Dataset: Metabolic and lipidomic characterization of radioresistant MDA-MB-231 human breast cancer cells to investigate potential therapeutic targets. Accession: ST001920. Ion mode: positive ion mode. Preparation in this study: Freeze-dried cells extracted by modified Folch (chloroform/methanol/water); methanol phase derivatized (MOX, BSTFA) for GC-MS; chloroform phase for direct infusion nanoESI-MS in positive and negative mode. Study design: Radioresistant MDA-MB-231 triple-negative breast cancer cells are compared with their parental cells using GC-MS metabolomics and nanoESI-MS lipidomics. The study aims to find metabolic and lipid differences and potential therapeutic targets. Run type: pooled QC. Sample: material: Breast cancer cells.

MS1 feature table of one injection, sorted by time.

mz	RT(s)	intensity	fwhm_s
508.4	1	1.8e4	1
822.2	1	1.7e4	3
598.3	1	1.4e4	1
532.0	1	2.4e4	2
564.1	1	2.3e4	2
609.6	1	2.2e4	8
816.4	1	2.0e4	2
748.3	1	1.9e4	6
757.8	1	1.9e4	1
607.6	1	1.5e4	4
622.6	1	1.5e4	2
1168.3	1	1.4e4	1
685.7	1	1.2e4	3
814.9	1	2.3e4	3
592.4	1	2.2e4	3
594.0	1	2.2e4	1
584.9	1	2.1e4	4
808.3	1	2.1e4	2
721.0	1	1.9e4	2
612.0	1	1.9e4	3
795.7	1	1.8e4	8
831.8	1	1.8e4	7
615.4	1	1.8e4	1
580.2	1	1.6e4	3
770.5	1	1.5e4	6
1086.9	1	1.4e4	1
836.5	1	1.4e4	1
600.1	1	1.4e4	1
795.5	1	1.4e4	1
677.2	1	1.4e4	4
616.3	1	1.3e4	2
719.0	1	1.3e4	1
598.9	1	1.2e4	1
895.6	1	2.4e4	1
823.2	1	2.4e4	2
576.8	1	2.1e4	1
832.4	1	1.9e4	6
612.6	1	1.8e4	2
523.0	1	1.8e4	2
564.6	1	1.7e4	1
720.8	1	1.7e4	1
687.0	1	1.6e4	2
624.7	1	1.4e4	1
598.5	1	1.4e4	4
1045.6	1	1.4e4	1
773.3	1	1.3e4	1
670.9	1	1.3e4	2
1082.2	1	1.3e4	1
1028.0	1	1.2e4	3
643.3	1	1.2e4	2
639.8	1	1.2e4	3
634.4	1	1.1e4	1
706.5	1	2.3e4	3
985.3	1	2.3e4	5
796.6	1	2.2e4	8
798.3	1	2.0e4	4
1041.8	1	1.7e4	3
480.6	1	1.7e4	4
831.1	1	1.7e4	2
1071.9	1	1.6e4	4
848.4	1	1.4e4	2
614.4	1	1.3e4	2
814.2	1	1.3e4	2
591.2	1	1.2e4	1
1024.7	1	1.2e4	1
595.2	1	2.4e4	1
985.1	1	2.3e4	3
608.1	1	2.0e4	1
774.5	1	2.0e4	4
826.3	1	1.9e4	3
704.2	1	1.9e4	4
1037.0	1	1.8e4	4
806.8	1	1.8e4	4
703.2	1	1.7e4	1
626.2	1	1.7e4	6
1034.8	1	1.7e4	2
823.3	1	1.7e4	3
828.3	1	1.6e4	1
811.5	1	1.4e4	5
1054.7	1	1.4e4	1
769.1	1	1.4e4	1
1056.7	1	1.4e4	4
780.4	1	1.4e4	1
957.5	1	1.3e4	1
687.6	1	1.3e4	1
1089.6	1	1.2e4	1
1086.6	1	1.2e4	1
747.3	1	1.1e4	1
718.4	2	2.2e4	4
809.8	2	2.2e4	2
809.5	2	2.1e4	2
824.9	2	2.1e4	7
718.7	2	1.9e4	1
592.0	2	1.8e4	7
798.1	2	1.7e4	1
640.9	2	1.7e4	9
730.7	2	1.5e4	2
1054.2	2	1.5e4	4
797.1	2	1.5e4	1
812.1	2	1.4e4	6
904.3	2	1.4e4	1
642.8	2	1.4e4	3
773.9	2	1.3e4	1
726.4	2	1.3e4	2
1053.8	2	1.2e4	1
815.5	2	2.0e4	1
625.0	2	2.0e4	3
640.7	2	2.0e4	5
823.7	2	1.7e4	2
537.4	2	1.6e4	2
830.8	2	1.6e4	4
504.7	2	1.4e4	2
606.6	2	1.3e4	6
1083.6	2	1.3e4	1
1062.7	2	1.3e4	1
987.8	2	1.2e4	1
756.3	2	1.2e4	1
461.9	2	1.2e4	2
585.3	2	2.3e4	2
1036.4	2	2.1e4	1
772.5	2	2.0e4	4
1008.8	2	2.0e4	2
1036.6	2	2.0e4	1
754.4	2	1.7e4	5
1042.7	2	1.7e4	2
831.6	2	1.6e4	3
840.6	2	1.6e4	3
842.7	2	1.6e4	2
793.1	2	1.5e4	6
747.9	2	1.5e4	2
600.5	2	1.3e4	2
842.2	2	1.3e4	1
1167.9	2	1.3e4	1
601.1	2	1.3e4	2
1028.7	2	1.3e4	1
702.4	2	1.2e4	7
647.1	2	1.2e4	2
1031.5	2	1.2e4	2
1068.5	2	1.2e4	1
690.3	2	1.2e4	2
849.6	2	1.1e4	1
768.3	2	2.4e4	4
747.4	2	2.2e4	2
577.8	2	2.1e4	7
1042.1	2	2.0e4	3
577.2	2	1.9e4	7
834.1	2	1.9e4	8
946.3	2	1.8e4	1
799.4	2	1.7e4	3
706.2	2	1.6e4	3
614.8	2	1.5e4	1
894.3	2	1.5e4	1
577.4	2	1.5e4	2
1016.5	2	1.5e4	1
623.0	2	1.5e4	7
1032.7	2	1.4e4	3
630.7	2	1.4e4	8
987.3	2	1.4e4	1
1032.4	2	1.4e4	1
607.0	2	1.3e4	1
533.3	2	1.3e4	1
1019.6	2	1.2e4	2
837.8	2	1.2e4	1
655.1	2	1.1e4	1
536.1	2	1.1e4	1
807.7	2	1.1e4	2
593.1	2	2.3e4	5
576.4	2	2.3e4	4
593.6	2	2.2e4	8
894.9	2	2.1e4	2
595.9	2	2.0e4	7
833.9	2	2.0e4	4
812.6	2	1.8e4	3
1025.0	2	1.8e4	4
813.6	2	1.7e4	6
508.5	2	1.7e4	5
744.4	2	1.7e4	6
808.9	2	1.6e4	4
756.5	2	1.5e4	5
824.2	2	1.5e4	7
522.0	2	1.5e4	2
826.0	2	1.5e4	4
590.6	2	1.4e4	6
1087.8	2	1.4e4	2
693.1	2	1.4e4	2
707.4	2	1.3e4	4
1052.7	2	1.3e4	1
1156.1	2	1.2e4	1
932.2	2	1.1e4	2
1073.0	2	1.1e4	4
795.1	2	1.1e4	1
917.8	2	1.1e4	1
799.1	2	2.2e4	4
585.0	2	2.1e4	7
612.8	2	2.0e4	5
616.4	2	1.8e4	5
624.4	2	1.8e4	3
1070.5	2	1.6e4	1
625.6	2	1.6e4	5
642.2	2	1.5e4	3
1060.9	2	1.5e4	3
780.4	2	1.4e4	7
628.0	2	1.4e4	2
1069.1	2	1.3e4	2
1058.4	2	1.3e4	2
692.6	2	1.2e4	1
896.7	2	2.4e4	3
826.8	2	1.5e4	3
747.1	2	1.4e4	1
628.8	2	1.3e4	1
599.5	2	1.1e4	1
783.6	2	2.0e4	3
1033.1	2	1.9e4	3
798.6	2	1.9e4	9
703.3	2	1.8e4	5
522.4	2	1.8e4	4
757.5	2	1.6e4	2
684.0	2	1.5e4	4
1026.2	2	1.4e4	2
586.0	2	1.3e4	2
850.6	2	1.2e4	3
843.1	2	1.2e4	1
1063.3	2	1.1e4	1
701.7	2	1.1e4	1
832.7	3	2.2e4	3
579.7	3	1.9e4	7
598.6	3	1.7e4	5
1098.7	3	1.4e4	2
632.9	3	1.2e4	3
984.2	3	1.1e4	3
799.7	3	2.2e4	6
704.4	3	1.7e4	2
504.5	3	1.7e4	4
676.0	3	1.6e4	7
626.5	3	1.6e4	5
680.0	3	1.5e4	3
598.2	3	1.5e4	1
641.5	3	1.4e4	1
1058.5	3	1.3e4	2
876.5	3	1.2e4	1
1054.6	3	1.1e4	2
616.9	3	1.5e4	2
565.3	3	1.3e4	2
763.5	3	1.2e4	1
656.8	3	1.2e4	2
1036.2	3	2.3e4	5
707.7	3	1.6e4	1
840.2	3	1.4e4	1
1040.1	3	1.3e4	3
1042.4	3	1.3e4	2
796.2	3	1.7e4	7
600.7	3	1.6e4	8
639.1	3	1.3e4	3
791.5	3	1.3e4	2
731.5	3	1.2e4	2
509.1	3	1.2e4	1
1019.3	3	1.2e4	1
730.8	3	1.2e4	1
606.9	3	1.7e4	5
685.8	3	1.7e4	4
600.5	3	1.4e4	1
829.7	3	1.2e4	1
984.6	3	1.1e4	1
670.7	3	1.1e4	1
806.3	3	1.9e4	4
537.1	3	1.8e4	6
782.8	3	1.7e4	0
752.6	3	1.3e4	2
692.7	3	1.2e4	1
777.7	3	1.2e4	1
630.2	3	1.2e4	1
776.1	3	1.9e4	7
823.4	3	1.6e4	4
831.0	3	1.3e4	6
719.0	3	1.3e4	1
632.0	3	1.3e4	1
1044.0	3	1.3e4	3
585.3	4	1.8e4	2
719.4	4	1.6e4	5
624.1	4	1.5e4	2
1034.0	4	1.7e4	6
1083.2	4	1.3e4	1
590.2	4	1.1e4	1
648.9	4	1.1e4	1
894.6	4	1.8e4	1
748.0	4	1.7e4	1
641.8	4	1.5e4	5
617.0	4	1.4e4	3
640.2	4	1.3e4	4
987.4	4	1.2e4	2
835.5	4	1.8e4	3
835.0	4	1.7e4	6
522.8	4	1.7e4	4
959.8	4	1.3e4	5
766.3	4	1.3e4	4
601.0	4	1.1e4	3
1069.6	4	1.1e4	2
999.3	4	1.1e4	3
605.1	4	1.1e4	2
614.9	4	2.0e4	4
1043.6	4	1.8e4	2
703.8	4	1.4e4	2
777.1	4	1.4e4	7
612.9	4	1.9e4	6
671.7	4	1.7e4	2
752.3	4	1.6e4	4
1038.1	4	1.5e4	2
747.1	4	1.3e4	1
1058.0	4	1.1e4	3
611.5	4	2.3e4	6
823.0	4	2.1e4	3
684.0	4	1.8e4	2
1168.1	4	1.8e4	4
565.1	4	1.5e4	4
581.0	4	1.3e4	2
1046.0	4	1.2e4	1
748.8	4	1.2e4	1
597.4	4	1.1e4	1
576.4	4	2.3e4	7
704.6	4	2.1e4	6
564.2	4	2.1e4	5
795.5	4	2.1e4	4
718.6	4	2.0e4	6
1008.5	4	1.8e4	3
624.6	4	1.7e4	5
563.8	4	1.7e4	6
522.5	4	1.7e4	5
627.4	4	1.6e4	5
750.4	4	1.4e4	3
586.1	4	1.4e4	5
670.7	4	1.3e4	6
1026.7	4	1.2e4	2
807.1	4	1.2e4	3
848.6	4	1.2e4	2
986.3	5	1.8e4	5
797.5	5	1.7e4	4
599.0	5	1.6e4	6
576.0	5	1.6e4	1
591.7	5	1.5e4	5
747.8	5	1.5e4	5
1055.0	5	1.4e4	2
807.9	5	1.4e4	2
1071.0	5	1.4e4	2
641.5	5	1.4e4	2
1036.3	5	1.3e4	1
835.9	5	1.3e4	5
616.0	5	1.2e4	3
1018.7	5	1.2e4	1
756.6	5	1.2e4	1
1168.5	5	1.9e4	6
896.3	5	1.8e4	5
776.9	5	1.7e4	4
704.8	5	1.7e4	2
614.2	5	1.6e4	4
838.5	5	1.5e4	1
580.4	5	1.4e4	2
642.2	5	1.3e4	6
910.2	5	1.2e4	3
640.2	5	1.2e4	3
1155.4	5	1.2e4	2
622.2	5	1.2e4	3
688.8	5	1.2e4	1
624.0	5	1.2e4	3
799.3	5	2.0e4	4
607.7	5	1.8e4	6
615.2	5	1.8e4	6
687.4	5	1.7e4	2
1127.4	5	1.5e4	2
1034.5	5	1.5e4	3
508.9	5	1.5e4	2
944.0	5	1.5e4	3
671.2	5	1.4e4	7
627.7	5	1.4e4	8
629.0	5	1.4e4	3
705.5	5	1.3e4	4
836.8	5	1.3e4	3
600.2	5	1.1e4	3
566.8	5	1.1e4	3
1008.8	5	2.4e4	4
576.9	5	2.3e4	5
805.9	5	2.2e4	5
783.6	5	2.0e4	6
676.2	5	1.4e4	2
566.5	5	1.2e4	1
1071.5	5	1.1e4	1
987.1	5	1.1e4	3
834.7	5	2.3e4	8
614.9	5	1.8e4	5
633.2	5	1.7e4	4
613.3	5	1.5e4	5
580.7	5	1.4e4	6
811.2	5	1.4e4	3
1129.1	5	1.3e4	1
707.8	5	1.2e4	1
919.1	5	1.1e4	2
815.3	5	2.4e4	3
612.2	5	2.2e4	2
627.1	5	2.0e4	5
782.8	5	2.0e4	3
686.8	5	1.5e4	4
